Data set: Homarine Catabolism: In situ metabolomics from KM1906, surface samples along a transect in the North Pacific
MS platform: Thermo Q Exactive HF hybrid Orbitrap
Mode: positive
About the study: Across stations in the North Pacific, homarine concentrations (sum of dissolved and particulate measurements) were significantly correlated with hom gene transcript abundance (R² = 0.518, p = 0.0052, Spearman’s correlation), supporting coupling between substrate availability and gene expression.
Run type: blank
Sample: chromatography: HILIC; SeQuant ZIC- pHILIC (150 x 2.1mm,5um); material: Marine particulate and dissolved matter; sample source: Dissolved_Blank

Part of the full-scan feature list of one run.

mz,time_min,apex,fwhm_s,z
95.019,4.19,1.6e4,33,-
318.300,4.19,1.5e4,22,-
278.203,4.19,1.4e4,20,-
231.159,4.21,1.5e4,18,-
71.050,4.22,1.8e4,14,-
88.096,4.22,1.6e4,48,-
381.384,4.22,1.5e4,27,-
164.971,4.22,1.5e4,21,-
196.091,4.24,2.2e4,24,-
208.935,4.24,2.0e4,85,-
165.139,4.24,1.7e4,25,-
167.045,4.24,1.6e4,25,-
89.060,4.25,2.2e4,77,-
256.059,4.25,2.1e4,35,-
359.205,4.27,1.5e4,15,-
140.034,4.29,5.0e4,27,-
239.128,4.30,2.2e4,21,-
262.238,4.30,1.7e4,15,-
113.035,4.30,1.4e4,22,-
112.040,4.32,7.5e4,26,-
218.936,4.32,1.9e4,39,-
194.997,4.32,1.6e4,89,-
209.102,4.33,2.6e4,55,-
150.085,4.33,1.9e4,37,-
200.071,4.33,1.6e4,32,-
134.097,4.35,1.5e4,10,-
184.038,4.35,1.5e4,26,-
186.066,4.36,2.2e4,48,-
208.155,4.36,1.5e4,27,-
135.055,4.36,1.5e4,19,-
367.332,4.38,1.5e4,8,-
227.290,4.39,1.7e4,12,-
337.329,4.39,1.6e4,10,-
153.128,4.39,1.4e4,17,-
143.054,4.41,3.6e4,23,-
212.033,4.41,1.9e4,48,-
230.085,4.41,1.8e4,46,-
97.992,4.41,1.6e4,24,-
136.076,4.43,2.1e4,58,-
399.891,4.44,1.8e4,64,-
181.015,4.44,1.8e4,21,-
154.050,4.44,1.8e4,5,-
318.300,4.44,1.6e4,35,-
134.118,4.46,2.0e4,36,-
366.373,4.46,1.8e4,21,-
405.135,4.47,3.4e4,27,-
255.075,4.47,1.8e4,48,-
234.918,4.47,1.7e4,14,-
278.212,4.49,1.7e4,17,-
126.128,4.49,1.7e4,50,-
172.039,4.50,1.8e4,42,-
140.082,4.54,1.9e4,23,-
198.149,4.55,1.7e4,47,-
117.066,4.55,1.6e4,42,-
187.999,4.55,1.6e4,20,-
148.097,4.55,1.6e4,20,-
88.022,4.55,1.6e4,9,-
460.270,4.55,1.5e4,41,-
416.374,4.57,1.6e4,32,-
131.163,4.58,1.9e4,63,-
259.169,4.58,1.7e4,25,-
130.109,4.58,1.6e4,17,-
104.037,4.58,1.5e4,10,-
278.903,4.60,2.8e4,39,-
144.928,4.60,2.6e4,50,-
384.157,4.60,1.8e4,30,-
327.078,4.60,1.4e4,9,-
143.107,4.61,1.9e4,79,-
68.025,4.61,1.6e4,12,-
343.154,4.63,2.2e4,90,-
200.968,4.63,2.0e4,82,-
234.134,4.63,1.8e4,36,-
140.011,4.63,1.7e4,21,-
359.205,4.63,1.6e4,20,-
185.154,4.63,1.5e4,54,-
105.045,4.64,3.9e4,193,-
186.008,4.64,2.0e4,25,-
432.238,4.64,1.6e4,64,-
244.264,4.66,3.2e4,9,-
273.976,4.66,2.6e4,9,-
243.207,4.66,2.1e4,121,-
140.959,4.66,1.7e4,8,-
322.910,4.66,1.6e4,10,-
356.881,4.68,1.7e4,29,-
209.154,4.68,1.5e4,8,-
289.249,4.71,2.0e4,99,-
165.139,4.71,2.0e4,32,-
357.099,4.72,3.0e4,94,-
168.946,4.72,1.9e4,53,-
334.311,4.72,1.8e4,17,-
227.290,4.72,1.6e4,5,-
437.346,4.72,1.5e4,7,-
316.285,4.74,2.2e4,82,-
425.267,4.74,1.9e4,44,-
232.155,4.74,1.7e4,22,-
208.170,4.75,2.1e4,100,-
133.064,4.77,1.6e4,29,-
164.054,4.77,1.6e4,35,-
117.139,4.77,1.4e4,5,-
106.066,4.79,2.9e4,20,-
123.056,4.79,2.7e4,22,-
382.130,4.79,2.3e4,38,-
180.982,4.79,1.6e4,12,-
212.074,4.80,6.5e4,29,-
107.061,4.80,4.0e4,10,-
120.056,4.80,3.8e4,11,-
111.067,4.80,3.3e4,14,-
84.058,4.80,3.1e4,68,-
120.081,4.80,2.3e4,22,-
113.046,4.80,2.3e4,19,-
213.094,4.80,1.5e4,17,-
336.326,4.82,5.8e4,122,-
69.045,4.82,3.2e4,20,-
70.041,4.82,2.6e4,16,-
141.091,4.82,2.2e4,37,-
160.133,4.82,1.9e4,84,-
182.118,4.82,1.9e4,35,-
113.060,4.82,1.8e4,86,-
121.051,4.82,1.7e4,6,-
330.264,4.82,1.6e4,39,-
306.181,4.82,1.4e4,8,-
469.939,4.83,1.6e4,20,-
203.045,4.83,1.6e4,24,-
117.103,4.85,2.2e4,103,-
97.042,4.86,2.8e4,23,-
147.055,4.86,2.5e4,44,-
358.234,4.86,2.4e4,37,-
126.075,4.86,2.2e4,44,-
105.070,4.86,1.9e4,41,-
197.154,4.86,1.7e4,53,-
73.040,4.86,1.6e4,12,-
208.191,4.86,1.5e4,56,-
404.033,4.88,2.8e4,35,-
288.113,4.88,2.6e4,43,-
139.112,4.88,1.9e4,16,-
150.128,4.88,1.7e4,60,-
136.062,4.89,5.3e4,21,-
312.229,4.89,3.5e4,33,-
428.276,4.89,1.9e4,67,-
258.279,4.89,1.8e4,31,-
88.096,4.89,1.6e4,18,-
663.455,4.89,1.5e4,9,-
141.047,4.91,6.6e4,31,-
200.128,4.91,2.3e4,65,-
136.076,4.91,1.8e4,41,-
144.077,4.91,1.8e4,24,-
273.254,4.91,1.7e4,36,-
158.081,4.92,2.5e4,24,-
121.101,4.92,1.9e4,18,-
101.079,4.92,1.7e4,22,-
268.155,4.92,1.7e4,7,-
399.251,4.92,1.7e4,4,-
140.011,4.92,1.6e4,23,-
173.129,4.92,1.6e4,53,-
199.144,4.92,1.5e4,8,-
261.144,4.92,1.5e4,13,-
98.985,4.94,5.1e4,31,-
136.062,4.96,4.9e4,11,-
427.108,4.96,2.4e4,20,-
251.223,4.96,2.1e4,73,-
168.123,4.96,1.6e4,22,-
231.159,4.96,1.5e4,21,-
124.112,4.96,1.4e4,20,-
192.945,4.97,6.2e4,36,-
300.998,4.97,3.8e4,29,-
159.030,4.97,2.7e4,53,-
148.993,4.99,4.1e4,38,-
158.097,4.99,1.9e4,47,-
257.153,5.00,6.7e4,21,-
371.327,5.00,1.9e4,25,-
256.166,5.02,3.4e4,46,-
680.481,5.02,2.7e4,87,-
432.238,5.02,1.9e4,9,-
154.086,5.02,1.9e4,57,-
189.149,5.02,1.9e4,30,-
306.181,5.02,1.8e4,8,-
385.976,5.02,1.7e4,25,-
181.015,5.03,1.8e4,31,-
82.066,5.03,1.6e4,35,-
239.096,5.03,1.6e4,6,-
216.020,5.05,4.3e4,20,-
378.906,5.05,2.3e4,27,-
100.040,5.05,2.2e4,53,-
216.066,5.05,1.7e4,6,-
255.075,5.05,1.7e4,21,-
409.051,5.05,1.5e4,19,-
112.112,5.05,1.5e4,11,-
117.066,5.06,2.0e4,29,-
131.043,5.08,4.1e4,20,-
366.373,5.08,2.0e4,34,-
180.102,5.08,1.8e4,65,-
160.023,5.08,1.7e4,6,-
220.133,5.09,6.8e4,345,-
154.119,5.09,4.6e4,18,-
115.076,5.09,1.9e4,61,-
334.310,5.09,1.6e4,30,-
139.075,5.09,1.6e4,15,-
65.027,5.09,1.6e4,12,-
251.985,5.11,2.4e4,179,-
456.883,5.11,2.3e4,35,-
